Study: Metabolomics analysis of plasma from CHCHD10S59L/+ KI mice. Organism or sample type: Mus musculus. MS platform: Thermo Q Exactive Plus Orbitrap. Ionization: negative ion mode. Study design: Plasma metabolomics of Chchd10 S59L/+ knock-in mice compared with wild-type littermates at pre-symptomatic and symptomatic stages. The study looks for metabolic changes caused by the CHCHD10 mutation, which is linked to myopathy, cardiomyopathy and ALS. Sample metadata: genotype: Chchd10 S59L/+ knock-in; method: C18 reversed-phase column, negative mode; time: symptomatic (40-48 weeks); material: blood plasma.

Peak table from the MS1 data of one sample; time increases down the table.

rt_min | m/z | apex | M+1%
0.94 | 241.011 | 1.4e5 | -
0.95 | 229.012 | 7.6e5 | -
0.95 | 259.809 | 5.2e5 | -
0.95 | 176.935 | 4.1e5 | -
0.95 | 261.806 | 1.9e5 | -
0.95 | 188.866 | 1.6e5 | -
0.95 | 138.889 | 7.4e5 | -
0.95 | 151.873 | 3.4e5 | -
0.95 | 118.898 | 2.4e5 | -
0.96 | 156.865 | 6.1e5 | -
0.96 | 244.756 | 3.0e5 | -
0.96 | 61.987 | 2.1e5 | -
0.96 | 195.883 | 1.9e5 | -
0.96 | 175.839 | 6.6e5 | -
0.96 | 247.750 | 3.9e5 | -
0.96 | 80.974 | 3.3e5 | -
0.96 | 275.089 | 1.4e5 | -
0.96 | 199.879 | 1.4e5 | -
0.97 | 213.802 | 4.2e5 | -
0.97 | 170.847 | 3.3e5 | -
0.97 | 208.811 | 2.8e5 | -
0.97 | 197.881 | 2.4e5 | -
0.97 | 240.761 | 2.4e5 | -
0.97 | 212.805 | 2.3e5 | -
0.97 | 82.971 | 1.8e5 | -
0.98 | 173.842 | 6.4e5 | -
0.98 | 138.874 | 1.8e5 | -
0.98 | 251.787 | 2.6e5 | -
0.98 | 243.028 | 1.4e5 | -
0.99 | 154.868 | 7.9e5 | -
0.99 | 289.703 | 6.6e5 | -
0.99 | 210.808 | 3.5e5 | -
0.99 | 120.896 | 1.4e5 | -
0.99 | 197.734 | 2.0e5 | -
1.00 | 331.655 | 2.2e5 | -
1.00 | 177.836 | 2.2e5 | -
1.00 | 195.738 | 1.7e5 | -
1.00 | 329.658 | 1.7e5 | -
1.00 | 134.852 | 1.5e5 | -
1.00 | 740.210 | 1.4e5 | -
1.00 | 276.914 | 3.2e5 | -
1.00 | 152.871 | 3.0e5 | -
1.00 | 178.833 | 2.3e5 | -
1.00 | 242.933 | 1.5e5 | -
1.01 | 237.765 | 6.1e5 | -
1.01 | 204.791 | 2.2e5 | -
1.02 | 278.911 | 2.9e5 | -
1.02 | 240.936 | 1.7e5 | -
1.02 | 205.817 | 1.6e5 | -
1.03 | 283.710 | 7.2e5 | -
1.03 | 165.843 | 3.6e5 | -
1.03 | 152.883 | 1.5e5 | -
1.03 | 206.788 | 3.1e5 | -
1.03 | 197.881 | 2.0e5 | -
1.03 | 78.958 | 3.4e5 | -
1.03 | 134.878 | 2.7e5 | -
1.03 | 208.786 | 1.4e5 | -
1.04 | 127.869 | 4.1e5 | -
1.04 | 195.883 | 1.4e5 | -
1.04 | 108.901 | 3.7e5 | -
1.05 | 293.856 | 1.9e5 | -
1.05 | 289.018 | 1.5e5 | -
1.05 | 343.681 | 2.5e5 | -
1.06 | 124.990 | 8.8e5 | -
1.06 | 192.969 | 2.6e5 | -
1.06 | 249.789 | 2.0e5 | -
1.06 | 295.853 | 1.9e5 | -
1.06 | 212.954 | 1.4e5 | -
1.06 | 146.081 | 7.0e5 | -
1.06 | 259.876 | 5.5e5 | -
1.06 | 134.017 | 5.1e5 | -
1.06 | 135.017 | 1.8e5 | -
1.06 | 342.681 | 1.4e5 | -
1.07 | 190.972 | 6.9e5 | -
1.07 | 168.849 | 1.4e5 | -
1.07 | 257.879 | 8.7e5 | -
1.07 | 173.056 | 2.7e5 | -
1.07 | 160.838 | 2.4e5 | -
1.07 | 159.844 | 2.3e5 | -
1.07 | 459.598 | 2.1e5 | -
1.07 | 150.885 | 1.6e5 | -
1.07 | 208.837 | 1.5e5 | -
1.08 | 341.684 | 4.0e5 | -
1.08 | 181.838 | 3.7e5 | -
1.08 | 118.898 | 2.0e5 | -
1.08 | 197.735 | 1.5e5 | -
1.08 | 420.680 | 3.6e5 | -
1.08 | 300.049 | 2.6e5 | -
1.08 | 339.686 | 2.2e5 | -
1.08 | 476.533 | 2.1e5 | -
1.08 | 457.600 | 2.1e5 | -
1.08 | 482.524 | 1.5e5 | -
1.08 | 224.827 | 1.4e5 | -
1.09 | 299.731 | 7.6e5 | -
1.09 | 221.902 | 4.6e5 | -
1.09 | 460.559 | 3.5e5 | -
1.09 | 168.831 | 3.3e5 | -
1.09 | 478.530 | 3.2e5 | -
1.09 | 480.527 | 2.7e5 | -
1.09 | 539.139 | 2.6e5 | -
